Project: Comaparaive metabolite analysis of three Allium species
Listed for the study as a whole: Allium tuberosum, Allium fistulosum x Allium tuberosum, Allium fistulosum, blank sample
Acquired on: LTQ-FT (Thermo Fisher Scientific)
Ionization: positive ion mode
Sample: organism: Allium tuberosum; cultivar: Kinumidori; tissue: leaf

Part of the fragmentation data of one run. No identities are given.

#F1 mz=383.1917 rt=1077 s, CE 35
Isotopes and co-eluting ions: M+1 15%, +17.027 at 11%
129.1497 9.2
146.8610 7.7
164.9104 14.9
221.2055 5.1
236.9492 7.8
255.1047 4.9
272.7805 17.5
293.0541 8.0
309.0015 100.0
313.9045 21.2
314.9243 65.0
334.3147 4.0
337.0947 8.2
347.2760 4.2
350.9997 5.1
364.9314 26.6

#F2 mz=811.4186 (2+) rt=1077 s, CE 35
666.1453 10.0
679.8193 21.9
680.4210 20.7
681.1136 6.6
722.3807 6.1
723.1655 7.7
727.6385 5.1
736.6522 100.0
737.5484 16.7
788.1545 21.3
793.2498 6.1
801.7706 6.8
1065.5022 6.6
1066.5542 4.1
1164.6135 13.1
1165.5662 10.2
1221.5236 8.3
1222.6267 4.3

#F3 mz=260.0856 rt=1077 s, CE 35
80.8807 7.6
123.0868 6.7
137.9370 4.3
147.0269 10.5
149.9935 9.9
156.1401 4.7
161.0525 7.0
163.9973 4.1
170.1353 16.8
185.2115 9.0
186.1473 4.5
186.9219 11.6
190.8185 4.8
192.9995 5.1
194.1284 19.5
194.8012 7.8
196.0282 5.2
196.9927 4.9
199.8643 8.1
204.0780 10.7
207.1745 5.7
214.1415 38.2
216.1075 29.5
218.9965 45.1
223.1342 4.2
224.2086 15.5
225.0836 6.8
231.9905 8.9
242.2448 84.2
243.0657 45.6
245.1340 20.4
251.2302 100.0
253.0034 5.3
258.3030 4.8

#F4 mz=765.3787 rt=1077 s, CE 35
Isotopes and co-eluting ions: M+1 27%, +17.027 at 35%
712.9859 5.4
725.6461 4.2
729.6458 5.2
732.0394 6.7
735.1111 24.7
738.9576 13.5
739.9490 4.3
741.6055 5.6
742.6138 6.7
743.4067 9.7
744.7527 23.5
745.4297 20.0
746.4457 5.2
747.3442 5.2
748.5403 100.0
750.4811 6.4
752.1661 84.7
754.2740 9.0
756.0308 7.0

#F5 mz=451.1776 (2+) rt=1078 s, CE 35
184.0608 6.1
204.2494 6.2
242.0744 5.4
243.1415 10.3
259.3873 5.5
268.8319 18.5
285.0925 5.7
289.0601 18.0
305.0185 14.1
320.1447 6.4
322.1786 100.0
330.1105 7.7
331.2196 7.3
343.1818 5.3
352.4206 6.8
361.0856 7.2
380.7179 17.6
388.4653 6.1
391.1183 10.3
392.6231 13.4
405.0196 20.2
407.1001 8.8
409.6832 15.6
415.0600 9.1
421.1704 14.1
423.2733 10.0
426.9705 11.0
432.3665 41.8
433.2510 72.3
434.7055 5.8
436.6340 8.4
437.3641 7.4
441.6671 15.8
518.9748 5.3
566.0997 8.2
753.6620 7.8

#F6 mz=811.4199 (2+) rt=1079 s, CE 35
666.0876 11.2
679.7994 26.2
680.4142 22.8
681.1359 7.3
722.6588 13.3
736.6210 100.0
737.5832 12.9
788.0840 18.4
793.1613 7.3
802.0521 4.1
1065.5247 7.0
1164.5818 15.1
1165.5458 10.5
1221.6199 5.2
1222.5658 5.3

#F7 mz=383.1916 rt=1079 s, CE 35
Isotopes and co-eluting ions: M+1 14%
129.0152 7.0
146.9296 4.1
164.9117 9.4
221.1686 6.9
236.9556 5.0
254.2593 5.3
272.2265 4.1
272.9410 11.9
293.0240 24.0
308.3092 8.3
309.0014 66.3
314.0275 46.0
314.9670 100.0
323.1794 5.3
337.0393 15.8
347.2540 5.1
354.9898 4.4
364.3773 10.5
365.0750 40.8
366.1474 4.3
367.0250 4.9
367.8862 9.6
374.4200 4.2

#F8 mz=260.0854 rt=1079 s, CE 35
125.1681 6.1
139.0638 10.4
170.8460 9.0
171.8856 4.9
185.8880 20.8
194.1194 13.6
196.1201 4.2
198.0369 6.7
203.0090 6.4
204.1734 7.0
214.1773 24.4
215.2724 14.6
216.0135 18.2
217.1047 5.8
218.0350 7.4
219.0171 19.6
224.1328 10.2
225.0838 6.6
228.2664 9.5
229.9038 7.4
231.0057 6.2
232.1613 30.6
233.9292 6.2
237.0055 7.5
241.0451 11.3
242.0850 64.3
243.0372 49.1
247.9426 6.4
250.9633 100.0

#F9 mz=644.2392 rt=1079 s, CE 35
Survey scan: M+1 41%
189.1558 9.1
207.1353 32.2
219.1289 5.1
273.2631 10.0
275.1761 4.2
287.1780 8.0
291.1420 13.7
299.1833 6.1
309.0358 4.6
311.1338 4.7
313.2167 23.6
323.2186 5.0
331.1556 100.0
343.0844 23.2
348.1212 16.8
457.1170 7.6
469.0650 6.2
481.9775 19.1
626.2551 4.5

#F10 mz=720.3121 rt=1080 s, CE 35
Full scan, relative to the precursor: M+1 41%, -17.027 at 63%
217.2405 38.6
218.0933 18.5
288.1134 21.4
314.2990 15.0
385.3786 39.6
416.2056 20.5
481.6513 15.2
500.4564 22.0
516.1836 28.3
524.9728 71.6
558.2291 24.1
559.1152 15.7
594.4401 15.4
597.9811 22.7
601.6102 65.8
602.6367 100.0
603.5276 57.5
611.6202 86.0
612.6281 29.3
614.7620 22.7
615.4456 20.5
633.3169 67.7
647.0407 17.9
651.6581 16.8
660.4109 26.4
669.3898 19.9
671.7935 17.6
686.4822 35.4
687.4603 19.4
688.8074 61.4
689.4627 29.8
699.9742 25.4
701.5141 25.1
702.1324 60.0
710.8096 22.3
711.4683 18.0

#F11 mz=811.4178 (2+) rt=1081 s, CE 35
666.0996 12.0
680.0963 44.8
680.9182 7.4
722.6780 14.2
736.5568 100.0
737.5296 14.0
787.8134 9.3
788.5468 12.5
793.2862 6.0
794.0507 4.5
801.7657 8.9
1065.5037 6.5
1066.4875 4.4
1164.5076 17.2
1165.5876 9.4
1221.5364 6.1
1222.5690 6.2

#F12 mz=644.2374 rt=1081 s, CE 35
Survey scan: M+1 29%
189.1435 10.5
207.1823 31.8
219.1595 4.5
249.0979 5.7
255.1333 4.0
273.1592 10.4
287.2572 10.3
291.1524 14.9
309.0702 6.4
313.1958 23.4
325.1522 4.9
331.0001 100.0
343.1850 17.1
348.1139 17.9
457.0215 4.6
469.1739 7.7
481.9083 15.5
626.2380 4.7

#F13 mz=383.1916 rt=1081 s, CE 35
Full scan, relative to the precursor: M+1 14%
293.0828 18.0
309.1709 14.8
313.9033 34.3
315.0102 100.0
335.0269 4.3
336.9875 10.6
337.9538 4.2
350.8216 4.6
364.3217 6.2
365.0179 33.8
365.9126 5.0
367.0274 5.0
368.0440 4.8
373.9097 5.6

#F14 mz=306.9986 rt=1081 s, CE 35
130.0983 28.6
141.9684 5.5
143.0045 6.8
157.1710 8.3
175.1959 5.5
185.2286 9.1
191.1893 11.9
201.0599 6.9
202.9917 11.9
217.0558 10.5
221.1578 17.3
222.9464 10.1
230.1241 5.1
233.2321 6.7
244.1437 12.6
247.1570 39.2
248.1875 5.3
249.0718 18.5
261.1087 21.5
262.1966 13.9
263.0656 55.3
266.1113 95.9
271.3362 9.9
274.1295 14.5
275.1628 12.5
277.0455 15.0
278.9909 32.8
279.9712 20.7
283.8679 26.9
288.2548 19.7
289.1463 100.0
290.2422 16.5
292.2979 13.8
293.2356 8.6
297.9852 32.1
298.6795 24.6

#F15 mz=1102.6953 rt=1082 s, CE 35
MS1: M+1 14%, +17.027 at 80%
339.1910 9.0
391.4365 4.1
485.3123 12.4
486.3564 17.5
487.2814 4.4
607.2065 6.3
608.2734 6.9
632.3119 4.3
633.4540 5.6
647.2408 26.4
648.3178 27.1
665.2787 90.8
666.2744 100.0
875.8634 5.2
891.6788 6.1
892.4657 8.9
893.4198 5.9
971.5208 4.1
1043.3005 4.4
1044.4669 22.4
1083.5284 5.7
1084.7605 38.4

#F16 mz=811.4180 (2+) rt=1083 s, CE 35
666.0556 13.3
679.8856 23.0
680.6086 30.0
722.6609 11.3
727.6660 5.3
736.6036 100.0
737.5331 12.5
787.8639 9.0
788.5518 9.6
793.2195 7.5
801.6645 6.5
1065.4592 6.4
1164.5514 15.7
1165.5701 9.2
1221.5687 6.0
1222.5641 4.2

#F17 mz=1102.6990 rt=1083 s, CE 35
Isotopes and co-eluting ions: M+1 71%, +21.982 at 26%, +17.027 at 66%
311.3832 4.1
339.1488 8.0
357.3385 4.4
372.2491 4.0
391.4200 4.5
485.2413 27.9
486.2454 19.4
487.2946 7.9
504.3219 9.5
580.2961 4.1
598.4452 8.7
607.1591 10.3
608.3503 7.3
647.3083 32.9
648.3155 27.8
665.2677 95.9
666.3000 100.0
746.2993 5.7
834.2112 4.7
874.5616 6.2
891.4631 9.4
892.4604 7.5
893.5095 10.9
971.4745 4.6
989.5701 5.3
1043.4939 13.3
1044.5181 28.5
1083.6295 16.1
1084.6454 46.5

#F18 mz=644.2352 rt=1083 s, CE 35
189.1343 8.5
207.0418 28.8
273.2366 5.6
287.0824 7.9
291.0804 9.0
309.1709 4.9
313.1734 21.9
331.0543 100.0
343.1107 19.9
348.0379 12.4
349.0492 4.8
450.9829 4.6
457.0976 7.8
469.1948 7.6
481.9195 14.5
625.2902 8.5
626.3030 8.2

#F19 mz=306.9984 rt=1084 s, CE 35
122.0213 32.4
129.9843 21.3
143.8702 9.6
149.1875 7.8
166.8532 6.9
184.8763 8.7
191.1559 11.3
199.0216 7.3
201.9973 13.3
205.1864 7.1
218.1724 7.7
221.0295 13.8
222.9531 6.9
235.1069 8.4
244.0923 31.5
245.1455 9.4
246.8920 28.0
249.0314 9.2
253.0629 9.9
260.2079 16.8
261.1873 46.7
261.9299 9.2
263.0486 30.2
265.0221 21.5
265.9806 100.0
269.7218 9.7
279.0215 22.7
279.9130 32.1
284.0338 26.3
286.2671 8.3
288.1261 48.6
289.0611 95.3
292.3185 10.5
297.0862 17.7
297.8495 39.0
298.7172 33.5

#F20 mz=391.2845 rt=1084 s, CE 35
149.0714 100.0
167.0755 19.7
229.2385 11.5
279.1558 17.6
317.9798 4.6
322.8303 4.3
344.9420 7.0
349.9986 4.9
355.1232 7.3
359.2406 4.4
373.0146 27.7
374.1185 6.2
382.4237 4.2

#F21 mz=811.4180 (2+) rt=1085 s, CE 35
665.8173 8.1
666.6008 7.1
680.0931 46.5
680.9774 10.3
722.6665 10.5
736.6310 100.0
737.5458 19.3
788.1229 18.4
789.0352 4.4
793.6006 7.9
801.7044 5.9
1065.4432 7.2
1164.5641 15.8
1165.5669 8.6
1221.5526 7.3

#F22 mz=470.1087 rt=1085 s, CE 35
177.1209 7.8
251.0699 72.7
305.9481 11.6
339.0909 4.7
340.9044 75.0
380.0777 100.0
394.9720 6.0
452.0858 5.7

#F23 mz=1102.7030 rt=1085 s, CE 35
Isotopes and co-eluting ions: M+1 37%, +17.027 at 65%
339.3118 4.7
485.3278 12.7
486.2413 17.0
487.2838 9.5
536.4434 4.2
607.3202 5.5
608.2220 14.0
632.5154 7.5
647.1989 12.8
648.2842 28.1
665.2303 52.8
666.3394 100.0
892.3127 7.1
893.5092 5.2
971.1232 6.6
989.4412 6.2
1043.6107 5.3
1044.5139 25.3
1083.7626 7.2
1084.7200 41.3

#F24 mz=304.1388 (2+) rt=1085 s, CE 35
142.1628 100.0
145.0112 8.1
163.1097 4.2
183.3174 9.7
184.1902 38.4
208.1920 29.6
217.0452 4.8
218.0483 9.8
237.9466 4.2
245.1273 5.4
246.2372 10.8
250.1742 17.9
257.9922 4.7
260.2410 4.2
262.8253 12.8
268.0677 11.9
286.0449 62.6
295.3596 7.3

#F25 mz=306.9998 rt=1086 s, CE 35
109.0172 9.9
122.0988 30.7
141.9684 11.7
174.8990 8.9
182.8802 6.0
185.1198 15.6
186.2380 5.7
191.0205 4.3
216.8680 5.6
218.2628 8.3
232.8936 5.4
234.8931 6.7
244.1227 7.5
247.0996 7.6
248.8830 4.9
251.1217 9.1
258.2146 5.5
261.1504 12.8
261.8235 7.9
263.0232 21.2
265.1081 21.4
266.0584 100.0
267.1809 8.1
273.8839 4.6
275.3162 25.0
276.1678 4.4
277.2753 4.5
279.2025 19.8
280.1486 19.8
282.7278 10.1
288.2729 72.1
289.2324 76.3
290.0750 7.4
291.0929 15.4
291.9517 7.0

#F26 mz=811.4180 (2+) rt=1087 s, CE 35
665.7958 12.5
666.5672 14.0
680.0939 83.1
680.9370 13.5
722.6808 16.6
727.6985 7.9
736.3203 100.0
737.1156 93.0
787.9266 21.5
788.6556 14.9
793.2204 14.5
794.1829 6.8
801.7062 8.8
994.5156 5.9
1065.4951 13.1
1066.4514 6.2
1164.5247 25.7
1165.5612 16.8
1166.5496 5.1
1221.5844 9.5
1222.5555 6.7

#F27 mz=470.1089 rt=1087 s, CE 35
177.0091 9.4
211.0823 5.1
251.1768 72.3
306.0770 13.1
339.0834 4.0
341.0756 72.9
380.0996 100.0
395.0049 5.8
452.0164 4.3

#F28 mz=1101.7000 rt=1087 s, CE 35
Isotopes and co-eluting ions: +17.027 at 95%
339.1548 7.6
340.1635 4.8
391.1261 10.4
485.2465 30.2
486.2002 12.8
487.2943 6.6
579.3065 4.2
607.3878 10.3
608.4070 6.8
632.3253 5.1
647.3215 30.2
648.2883 25.9
665.3419 83.7
666.4248 100.0
745.7141 5.0
860.4650 4.1
874.4476 5.2
891.3600 4.8
892.7722 10.6
893.4595 9.9
970.7297 5.6
971.7212 4.7
1043.6279 8.9
1044.5625 25.3
1074.1667 6.6
1083.1444 13.4
1084.4694 44.8

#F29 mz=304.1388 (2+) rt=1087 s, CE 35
114.2333 5.9
142.1985 100.0
145.1756 7.0
184.1209 33.2
208.1713 22.9
217.0850 4.5
218.1074 7.7
246.0941 5.2
250.0837 15.8
258.2579 4.5
262.9611 8.4
268.0500 11.4
286.0541 48.1
288.1304 5.3
294.6882 4.8

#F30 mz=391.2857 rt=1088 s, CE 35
149.0317 100.0
167.0826 18.7
229.2070 7.5
260.2523 11.4
278.9294 23.3
344.9506 5.2
354.9867 4.4
373.0625 29.9

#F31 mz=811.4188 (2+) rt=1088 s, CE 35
666.1453 13.5
679.8651 30.1
680.5472 27.4
722.4085 8.6
723.1439 7.1
727.7119 4.3
736.6072 100.0
737.5544 15.2
788.1756 21.9
793.4918 4.6
794.1257 4.3
801.7126 5.5
994.4114 4.1
1065.5288 7.6
1066.5322 4.5
1164.5017 17.5
1165.5045 10.5
1221.5361 7.0
1222.6077 4.0

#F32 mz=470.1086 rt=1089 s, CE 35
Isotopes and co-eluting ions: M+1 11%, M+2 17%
177.1692 10.8
211.0900 5.3
251.0502 75.2
283.0688 4.2
306.0228 12.3
340.8972 88.7
380.1174 100.0

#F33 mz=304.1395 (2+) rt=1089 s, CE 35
109.1734 5.3
142.1653 100.0
183.1727 4.7
184.0807 44.7
188.0913 5.4
208.1691 33.2
218.0694 9.0
238.2261 4.9
244.0036 4.7
245.1868 4.2
246.1995 11.5
250.1889 14.8
254.1460 6.6
258.2408 7.7
260.0307 10.5
263.0144 28.1
268.0531 12.1
277.0972 6.8
277.9439 5.0
286.0159 58.1
286.9003 4.3
295.1219 11.4

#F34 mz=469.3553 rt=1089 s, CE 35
176.9772 12.8
185.1307 9.0
203.2152 28.9
211.0713 11.8
221.0315 13.3
235.1047 5.5
251.1346 100.0
271.2271 9.4
289.2461 28.4
304.1311 7.5
306.0390 17.2
307.1341 33.1
320.2243 6.9
321.3927 9.9
335.1192 12.5
337.2572 6.1
340.7987 53.9
348.1651 6.3
349.0640 5.8
379.9376 69.2
387.3981 5.7
388.2737 5.4
395.0275 6.3
405.2571 24.4
415.0069 9.9
427.8144 8.9
433.1773 35.7
436.0942 5.3
437.1160 6.0
438.8191 7.3
440.0876 9.2
446.0171 8.6
451.0924 80.6
452.0096 17.9
453.0394 6.5
460.0802 19.4

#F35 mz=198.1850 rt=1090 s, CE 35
78.9781 14.1
83.0883 100.0
107.1247 46.3
111.1360 28.0
112.0276 4.8
123.0976 11.3
128.1606 20.0
152.1044 6.7
156.1300 22.6
157.1069 11.1
163.1901 19.3
166.1194 20.6
169.0057 4.2
170.2093 10.7
177.0913 5.8

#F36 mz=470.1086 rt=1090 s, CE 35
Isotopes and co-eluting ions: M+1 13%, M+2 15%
177.1146 9.9
211.1047 4.4
251.0356 83.3
306.0344 14.3
339.1761 4.9
340.9214 85.1
380.1010 100.0
395.0591 5.1
452.1035 4.1

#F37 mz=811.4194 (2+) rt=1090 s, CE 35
666.0198 13.2
679.7968 30.1
680.5367 31.6
722.3389 7.2
723.0571 7.5
736.6110 100.0
737.4960 18.3
788.0909 20.6
793.1389 8.3
794.1120 5.1
801.7805 6.0
1065.4525 9.2
1066.4631 4.1
1164.5763 15.0
1165.5856 11.3
1166.6145 4.7
1221.5317 5.5

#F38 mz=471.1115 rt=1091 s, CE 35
176.9859 7.4
211.0425 4.5
251.0239 48.3
252.1138 55.8
306.1760 7.8
307.1609 9.9
340.2911 8.3
341.1533 41.6
342.0894 65.2
380.2561 36.7
381.1031 100.0
396.0502 5.8
413.1474 4.0
453.0556 8.9

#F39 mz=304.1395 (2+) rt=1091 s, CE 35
114.2027 13.2
142.1396 100.0
154.1606 7.0
162.9691 14.2
169.7851 8.8
184.0404 45.8
184.9657 10.6
186.2306 6.5
187.9492 18.8
203.3015 6.0
208.0085 22.7
217.1000 9.4
218.0010 15.5
230.0118 7.7
237.8868 15.3
241.1161 6.8
243.1829 8.0
245.1454 15.6
246.1468 29.8
250.1350 11.6
257.2957 6.7
258.0447 32.9
259.9041 11.2
263.0801 49.0
268.1785 32.0
270.6177 7.1
276.0433 8.1
280.8259 10.2
282.3442 10.5
286.0883 95.3
287.0051 14.8
287.9780 11.3
289.0659 11.8
294.4695 12.0
295.1463 11.9
393.8814 7.6

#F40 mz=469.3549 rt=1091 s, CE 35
176.9361 13.5
185.0831 6.8
203.1025 29.8
211.1488 17.5
221.0323 15.3
251.0610 89.3
289.1544 17.1
306.1428 14.4
307.0408 25.6
307.7349 7.6
321.1343 10.1
329.7864 7.6
334.9852 19.0
336.7315 10.1
340.9350 74.1
352.9164 9.2
373.2533 6.8
378.8425 13.0
380.0291 85.8
389.2126 9.5
404.9829 10.0
408.3068 11.6
412.3120 14.4
415.0134 11.8
416.4526 8.2
423.2808 7.3
427.0499 11.1
433.1445 35.2
436.9810 13.9
438.9143 8.2
451.1115 100.0
452.3329 18.0
453.4688 10.3
454.3590 11.7
455.2666 6.8
460.4947 19.1
